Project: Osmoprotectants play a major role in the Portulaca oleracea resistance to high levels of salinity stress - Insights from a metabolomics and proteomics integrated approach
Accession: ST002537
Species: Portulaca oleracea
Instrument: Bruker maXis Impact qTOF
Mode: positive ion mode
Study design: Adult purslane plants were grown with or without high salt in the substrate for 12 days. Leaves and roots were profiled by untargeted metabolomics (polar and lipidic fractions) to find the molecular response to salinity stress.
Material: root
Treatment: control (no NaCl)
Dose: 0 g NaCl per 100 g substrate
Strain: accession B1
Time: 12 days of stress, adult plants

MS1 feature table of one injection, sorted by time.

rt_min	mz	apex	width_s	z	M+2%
11.00	482.4	9.4e2	26	-	-
11.01	473.8	1.1e3	19	-	-
11.01	904.8	9.6e2	19	-	-
11.02	693.6	1.1e3	3	-	-
11.02	433.3	8.2e2	5	-	-
11.03	307.2	2.3e3	5	-	-
11.03	623.0	9.1e2	8	-	-
11.04	327.2	1.7e3	3	-	-
11.04	720.2	9.3e2	9	-	-
11.04	896.6	9.1e2	5	-	-
11.04	781.1	8.5e2	7	-	-
11.05	339.3	1.3e3	23	-	-
11.05	780.6	9.0e2	6	-	-
11.06	301.1	1.1e3	6	-	-
11.06	739.5	9.9e2	4	-	-
11.06	1013.2	8.4e2	12	-	-
11.06	693.5	8.5e2	13	-	-
11.08	875.3	9.3e2	5	-	-
11.08	360.3	9.0e2	5	-	-
11.09	461.4	9.4e2	15	-	-
11.09	758.9	9.0e2	17	-	-
11.10	471.8	1.2e3	16	-	-
11.10	867.6	9.1e2	4	-	-
11.10	297.2	9.0e2	22	-	-
11.11	327.2	1.5e3	4	-	-
11.11	388.2	9.9e2	11	-	-
11.11	315.2	8.5e2	4	-	-
11.12	700.8	9.6e2	15	-	-
11.12	299.3	8.5e2	3	-	-
11.14	362.9	1.4e3	4	-	-
11.14	926.2	9.1e2	21	-	-
11.15	307.2	2.4e3	5	-	-
11.15	294.9	2.2e3	3	-	-
11.15	693.6	1.2e3	15	-	-
11.15	913.7	1.1e3	6	-	-
11.15	549.4	9.4e2	7	-	-
11.15	468.4	8.5e2	16	-	-
11.15	512.4	8.3e2	4	-	-
11.16	722.5	9.3e2	11	-	-
11.16	839.1	8.2e2	15	-	-
11.16	301.1	1.7e3	7	-	-
11.16	896.6	9.2e2	4	-	-
11.17	777.9	9.1e2	15	-	-
11.17	662.1	8.8e2	8	-	-
11.18	307.2	2.3e3	15	-	-
11.18	367.1	8.6e2	13	-	-
11.19	371.2	8.7e2	8	-	-
11.20	681.5	1.0e3	25	-	-
11.21	406.3	8.7e2	14	-	-
11.21	397.4	1.7e3	20	-	-
11.21	301.1	1.4e3	3	-	-
11.21	925.7	9.2e2	17	-	-
11.21	353.3	9.2e2	30	-	-
11.21	720.2	9.0e2	19	-	-
11.22	719.9	1.1e3	9	-	-
11.22	341.3	9.7e2	6	-	-
11.23	308.2	9.6e2	3	-	-
11.24	489.8	9.5e2	10	-	-
11.24	780.6	9.4e2	27	-	-
11.24	781.1	8.4e2	6	-	-
11.25	293.2	1.4e3	19	-	-
11.26	301.1	1.4e3	2	-	-
11.26	362.9	1.4e3	8	-	-
11.27	955.2	9.4e2	19	-	-
11.28	294.9	1.8e3	2	-	-
11.28	954.7	8.2e2	7	-	-
11.29	868.1	9.8e2	24	-	-
11.29	867.6	8.7e2	23	-	-
11.31	661.8	8.3e2	4	-	-
11.31	301.1	1.4e3	6	-	-
11.33	778.2	8.1e2	20	-	-
11.34	294.9	2.5e3	4	-	-
11.35	913.7	9.1e2	11	-	-
11.36	388.2	8.4e2	10	-	-
11.36	431.2	8.7e2	12	-	-
11.37	301.1	1.4e3	11	-	-
11.37	758.9	9.3e2	16	-	-
11.37	810.1	8.8e2	9	-	-
11.37	523.9	8.6e2	18	-	-
11.38	378.9	8.2e2	15	-	-
11.39	642.8	9.6e2	8	-	-
11.40	438.4	1.0e3	20	-	-
11.40	894.6	8.3e2	6	-	-
11.41	661.8	8.4e2	3	-	-
11.42	489.8	1.2e3	3	-	-
11.42	297.9	1.1e3	4	-	-
11.42	1071.3	1.0e3	12	-	-
11.43	836.3	1.0e3	9	-	-
11.43	797.6	9.3e2	17	-	-
11.44	360.3	8.8e2	9	-	-
11.45	344.2	1.0e3	125	-	-
11.45	839.1	8.8e2	6	-	-
11.45	700.8	8.8e2	10	-	-
11.46	433.3	8.8e2	4	-	-
11.47	310.9	2.0e3	23	-	-
11.47	739.5	8.8e2	12	-	-
11.48	353.3	1.1e3	18	-	-
11.48	430.9	1.1e3	17	-	-
11.48	315.2	9.4e2	19	-	-
11.48	983.7	9.2e2	10	-	-
11.48	549.4	9.1e2	28	-	-
11.49	285.0	2.0e3	16	-	-
11.49	362.9	1.3e3	13	-	-
11.49	817.3	1.0e3	17	-	-
11.50	778.2	8.4e2	6	-	-
11.51	971.8	8.3e2	6	-	-
11.51	307.2	2.1e3	7	-	-
11.51	301.1	1.7e3	8	-	-
11.51	758.2	9.5e2	9	-	-
11.51	809.6	8.6e2	10	-	-
11.54	323.1	2.5e3	4	-	-
11.54	293.2	1.6e3	5	-	-
11.54	409.4	1.1e3	6	-	-
11.54	339.3	9.6e2	10	-	-
11.55	327.2	1.9e3	13	-	-
11.56	471.8	2.1e3	5	-	-
11.56	379.0	1.1e3	3	-	-
11.56	489.8	1.0e3	5	-	-
11.56	378.9	9.0e2	3	-	-
11.56	728.6	8.2e2	6	-	-
11.56	323.1	2.3e3	2	-	-
11.57	1013.2	9.5e2	12	-	-
11.57	308.2	8.8e2	13	-	-
11.58	372.3	1.3e3	47	-	-
11.59	457.3	2.1e3	38	-	-
11.59	681.5	1.0e3	29	-	-
11.60	719.9	1.2e3	10	-	-
11.60	354.3	9.9e2	8	-	-
11.61	307.2	2.1e3	3	-	-
11.61	368.4	9.8e2	5	-	-
11.61	758.5	1.0e3	19	-	-
11.62	295.0	2.5e3	4	-	-
11.62	486.3	1.2e3	51	-	-
11.63	397.3	1.1e3	5	-	-
11.63	868.1	1.0e3	27	-	-
11.63	816.9	9.2e2	32	-	-
11.63	522.6	8.6e2	7	-	-
11.64	797.2	8.4e2	5	-	-
11.65	654.3	1.1e3	11	-	-
11.65	473.8	1.0e3	15	-	-
11.65	925.7	1.0e3	16	-	-
11.65	955.2	9.7e2	15	-	-
11.66	294.9	2.4e3	4	-	-
11.66	739.5	1.2e3	5	-	-
11.68	301.1	1.3e3	5	-	-
11.69	438.4	8.6e2	23	-	-
11.69	1012.7	8.6e2	9	-	-
11.70	896.6	8.8e2	7	-	-
11.70	722.5	8.3e2	22	-	-
11.70	362.9	1.0e3	6	-	-
11.70	758.9	9.6e2	7	-	-
11.71	336.9	1.0e3	2	-	-
11.71	495.8	9.9e2	13	-	-
11.72	1522.0	2.2e3	3	-	-
11.72	469.8	2.2e3	2	-	-
11.72	308.9	2.1e3	2	-	-
11.72	471.9	2.0e3	3	-	-
11.72	487.8	1.9e3	2	-	-
11.72	503.8	1.9e3	2	-	-
11.72	485.8	1.8e3	3	-	-
11.72	470.8	1.8e3	2	1	-
11.72	409.4	1.7e3	10	-	-
11.72	488.8	1.7e3	2	-	-
11.72	523.9	1.5e3	7	-	-
11.72	295.9	1.4e3	3	-	-
11.72	690.8	1.3e3	2	-	-
11.72	451.8	1.3e3	3	-	-
11.72	648.6	1.2e3	9	-	-
11.72	467.8	1.2e3	3	-	-
11.72	397.3	1.2e3	14	-	-
11.72	467.8	1.2e3	3	-	-
11.72	410.8	1.1e3	3	-	-
11.72	511.8	1.1e3	4	-	-
11.72	509.8	1.0e3	7	-	-
11.72	481.8	9.4e2	3	-	-
11.72	308.9	9.0e2	4	-	-
11.73	470.5	2.0e3	16	1	-
11.73	297.9	1.9e3	2	-	-
11.73	336.9	1.8e3	3	-	-
11.73	509.9	1.7e3	2	-	-
11.73	690.8	1.2e3	2	-	-
11.73	521.8	1.2e3	5	-	-
11.73	330.8	1.2e3	3	-	-
11.73	759.2	1.2e3	43	-	-
11.73	320.9	1.1e3	2	-	-
11.73	324.1	1.1e3	50	-	-
11.74	307.2	2.5e3	5	-	-
11.74	546.9	9.6e2	3	-	-
11.74	867.6	9.1e2	19	-	-
11.74	482.4	8.7e2	22	-	-
11.74	376.9	8.3e2	3	-	-
11.75	409.4	2.0e3	7	1	-
11.75	461.4	1.1e3	21	-	-
11.75	388.2	8.6e2	8	-	-
11.75	631.5	1.2e3	10	-	-
11.75	720.2	1.0e3	29	-	-
11.75	719.9	8.6e2	19	-	-
11.76	362.9	1.3e3	3	-	-
11.76	700.8	1.1e3	8	-	-
11.76	359.3	9.6e2	13	-	-
